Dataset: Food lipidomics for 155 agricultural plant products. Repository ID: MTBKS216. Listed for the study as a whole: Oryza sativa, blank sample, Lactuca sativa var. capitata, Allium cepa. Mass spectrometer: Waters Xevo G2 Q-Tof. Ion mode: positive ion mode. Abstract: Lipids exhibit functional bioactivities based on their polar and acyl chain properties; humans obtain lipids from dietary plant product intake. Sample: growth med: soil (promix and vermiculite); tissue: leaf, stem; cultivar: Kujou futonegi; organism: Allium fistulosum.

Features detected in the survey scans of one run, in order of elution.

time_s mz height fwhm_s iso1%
582 241.2031 4.5e2 4 -
582 392.2812 4.2e2 8 -
582 1109.7307 3.3e2 7 -
582 880.7003 3.0e2 4 -
582 873.7985 2.6e2 6 -
583 863.7456 8.4e2 3 -
583 864.7763 8.4e2 4 -
583 747.5985 5.5e2 4 -
583 188.9518 4.7e2 4 -
584 909.8324 1.3e3 3 -
584 1023.8905 1.1e3 6 -
584 1111.7573 4.6e2 5 -
584 1026.8297 4.3e2 5 -
584 808.7871 4.2e2 4 -
584 922.7870 3.7e2 4 -
584 928.8590 3.1e2 6 -
584 1048.9006 3.1e2 5 -
584 996.8942 2.8e2 6 -
584 994.8571 3.7e2 3 -
584 783.5486 3.3e2 3 -
584 966.8570 2.6e2 4 -
585 147.9348 7.1e2 5 -
585 907.8474 3.5e2 4 -
585 688.4968 6.5e2 6 -
585 748.5980 4.6e2 6 -
585 129.0988 4.5e2 2 -
585 1024.8825 4.1e2 4 -
586 171.1494 5.1e2 9 -
586 987.8497 3.8e2 2 -
586 756.7528 5.7e2 5 -
586 279.1601 5.5e2 2 -
586 125.1075 5.2e2 1 -
586 747.6137 5.1e2 2 -
586 1023.8552 5.0e2 2 -
586 984.9239 3.8e2 2 -
587 1024.9065 6.4e2 4 -
587 933.8762 6.1e2 4 -
587 893.5402 4.9e2 13 -
587 780.5546 2.6e2 3 -
587 190.9573 6.9e2 4 -
587 861.8059 5.7e2 2 -
587 392.2887 4.4e2 1 -
587 1021.8937 1.4e3 2 -
587 873.5968 5.3e2 5 -
587 906.8451 2.6e2 3 -
588 985.8943 4.7e2 2 -
588 690.5215 4.2e2 3 -
588 427.3658 3.4e2 2 -
588 1038.9898 5.0e2 5 -
588 944.8583 1.0e3 4 -
588 149.9315 1.0e3 4 -
588 338.3403 4.5e2 3 -
588 613.5604 3.2e2 2 -
588 894.5464 3.1e2 2 -
588 111.0916 3.1e2 8 -
588 139.1222 3.0e2 3 -
588 167.0368 2.7e2 6 -
588 695.4529 2.7e2 3 -
588 872.5739 9.4e2 3 -
588 910.8308 4.2e2 5 -
588 712.4897 3.0e2 16 -
588 907.5159 2.6e2 6 -
588 710.4799 2.6e2 3 -
588 1222.0598 2.6e2 3 -
589 279.1623 3.6e2 16 -
589 971.8930 7.4e2 5 -
589 129.1022 6.4e2 12 -
589 1498.4199 5.6e2 1 -
589 690.4911 5.0e2 3 -
589 392.2829 4.9e2 2 -
589 763.7927 3.9e2 3 -
589 691.5156 2.6e2 6 -
589 716.5231 4.2e2 3 -
590 970.8721 1.2e3 3 -
590 397.3754 1.1e3 10 -
590 764.7946 6.5e2 3 -
590 747.7618 5.0e2 6 -
590 1221.0301 4.4e2 1 -
590 756.5502 2.7e2 4 -
590 764.7822 5.9e2 3 -
590 973.8967 4.6e2 2 -
590 1039.9938 4.4e2 3 -
590 241.2010 3.8e2 1 -
590 118.0893 3.2e2 2 -
590 893.5586 2.8e2 3 -
590 188.9558 9.3e2 11 -
591 893.5222 5.2e2 7 -
591 1539.4294 3.6e2 6 -
591 423.3908 2.7e2 8 -
591 872.8313 7.1e2 2 -
591 716.5125 4.5e2 4 -
591 695.4726 3.8e2 4 -
592 170.1303 1.1e3 14 -
592 872.5630 9.0e2 10 -
592 934.8581 8.5e2 9 -
592 536.4350 8.5e2 11 -
592 914.8388 7.0e2 9 -
592 865.7865 3.7e2 8 -
593 873.8019 7.3e2 9 -
593 872.5855 6.6e2 12 -
593 929.8292 5.0e2 9 -
593 231.2116 2.6e2 7 -
594 879.7292 1.6e3 7 78
594 886.8357 1.5e3 9 -
594 1541.4221 7.0e2 8 -
594 1504.3710 5.0e2 6 -
594 189.1668 4.6e2 6 -
594 477.4441 3.4e2 9 -
594 205.1953 3.2e2 9 -
594 203.1740 2.7e2 6 -
596 928.8460 1.2e3 8 51
596 879.7422 1.0e3 10 -
596 873.8223 1.0e3 8 -
596 859.5930 7.2e2 10 -
596 886.8040 6.7e2 8 -
596 690.4965 6.5e2 10 49
596 858.9906 6.1e2 5 -
596 1008.8915 5.9e2 8 -
596 217.1944 5.5e2 7 -
596 915.8265 5.0e2 11 -
596 976.9213 3.8e2 6 -
596 463.4306 3.5e2 6 -
596 149.1349 3.4e2 8 -
596 860.6557 3.0e2 9 -
596 863.8463 2.6e2 8 -
598 884.8228 1.5e3 9 -
598 988.9075 4.2e2 9 -
599 568.5781 1.3e3 6 52
599 838.8171 8.6e2 8 -
599 873.5704 3.0e2 10 -
600 837.8143 8.6e2 6 -
600 884.8358 6.5e2 10 -
600 149.0281 6.1e2 7 -
600 959.8942 5.1e2 9 -
600 997.8976 4.3e2 3 -
600 887.6502 3.7e2 7 -
600 758.5786 2.8e2 10 -
600 552.5505 8.2e2 7 -
600 427.3694 3.1e2 6 -
600 199.1655 2.9e2 7 -
601 782.5623 5.0e2 7 -
601 130.0468 3.1e2 10 -
602 693.4495 3.3e2 9 -
602 871.5717 1.6e3 18 -
602 799.7997 1.3e3 4 36
602 149.9310 1.1e3 12 -
602 835.8470 7.7e2 4 -
602 190.9557 7.3e2 4 -
602 838.8389 4.1e2 3 -
602 885.6431 3.2e2 3 -
603 759.7917 1.1e3 5 -
603 899.8451 8.6e2 2 -
603 714.4940 6.5e2 10 -
603 893.5412 5.4e2 11 58
603 1149.8833 4.0e2 4 -
603 1463.1874 3.4e2 3 -
603 171.1447 3.3e2 7 -
603 960.8965 5.9e2 5 -
603 1465.2020 5.6e2 2 -
603 911.8373 1.4e3 5 -
603 167.0336 4.2e2 9 -
603 1000.9081 3.8e2 6 -
603 800.7806 3.4e2 2 -
603 1148.8752 3.2e2 2 -
604 884.8249 8.4e2 5 -
604 760.7944 5.6e2 4 -
604 1464.1613 4.7e2 5 -
604 207.1591 4.6e2 3 -
604 690.4830 4.5e2 2 -
604 912.8761 3.8e2 4 -
604 279.0911 3.3e2 2 -
604 695.4483 3.2e2 2 -
604 952.8660 3.1e2 2 -
604 872.5724 9.2e2 3 -
604 690.5205 5.0e2 2 -
604 147.9266 1.0e3 2 -
604 688.4949 6.3e2 1 -
604 1025.9211 5.7e2 3 92
604 241.2052 4.7e2 9 -
604 1060.9879 4.6e2 8 -
604 761.8074 3.5e2 2 -
604 551.5681 3.4e2 2 -
604 1148.8497 3.0e2 1 -
604 1060.0010 1.1e3 4 -
604 568.5703 4.7e2 2 -
604 893.5557 4.4e2 2 -
604 989.8464 3.1e2 2 -
605 999.9128 3.4e2 3 -
605 960.8485 3.3e2 2 -
605 926.8377 3.6e2 2 -
605 976.9206 1.2e3 5 81
605 714.5044 8.0e2 18 -
605 912.8381 4.0e2 2 -
605 712.4776 3.0e2 2 -
605 170.1294 8.3e2 4 -
605 1001.6995 5.3e2 2 47
605 872.6004 5.1e2 2 -
606 1058.9939 1.4e3 7 -
606 188.9581 8.9e2 12 -
606 1060.0164 7.9e2 4 -
